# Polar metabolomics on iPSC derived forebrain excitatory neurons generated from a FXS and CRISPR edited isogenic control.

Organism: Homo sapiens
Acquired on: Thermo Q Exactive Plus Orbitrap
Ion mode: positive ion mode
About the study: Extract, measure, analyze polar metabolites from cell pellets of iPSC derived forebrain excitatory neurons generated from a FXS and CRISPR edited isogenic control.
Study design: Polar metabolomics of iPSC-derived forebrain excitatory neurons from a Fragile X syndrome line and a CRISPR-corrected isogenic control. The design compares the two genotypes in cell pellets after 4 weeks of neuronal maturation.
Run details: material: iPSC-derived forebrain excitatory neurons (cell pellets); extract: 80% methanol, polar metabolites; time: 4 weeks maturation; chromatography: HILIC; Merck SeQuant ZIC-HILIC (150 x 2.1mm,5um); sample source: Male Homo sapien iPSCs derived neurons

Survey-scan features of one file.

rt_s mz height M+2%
395 198.124 6.8e4 -
395 134.081 6.7e4 -
395 152.107 4.9e4 -
395 351.143 4.8e4 -
395 181.108 4.5e4 -
395 101.060 4.4e4 -
395 83.086 4.4e4 -
396 119.084 4.7e5 -
396 222.116 3.5e5 -
396 298.161 1.8e5 -
396 217.118 1.4e5 -
396 320.143 1.2e5 -
396 341.103 7.0e4 -
396 146.165 4.9e4 -
398 314.138 2.5e5 -
398 238.086 2.3e5 -
398 291.084 1.9e5 -
398 96.081 1.9e5 -
398 374.213 1.7e5 -
398 313.066 1.4e5 -
398 301.111 1.3e5 -
398 278.123 1.2e5 -
398 315.062 7.2e4 -
398 171.145 5.5e4 -
399 119.084 3.3e5 -
399 383.217 1.1e5 -
399 169.072 1.1e5 -
399 222.108 1.1e5 -
399 261.144 8.8e4 -
399 170.117 8.3e4 -
399 293.080 7.8e4 -
399 488.394 6.9e4 -
399 288.203 6.6e4 -
399 279.093 5.4e4 -
399 300.195 4.8e4 -
400 136.022 1.4e5 -
400 172.133 9.9e4 -
400 169.134 8.1e4 -
400 201.160 8.0e4 -
400 261.121 7.6e4 -
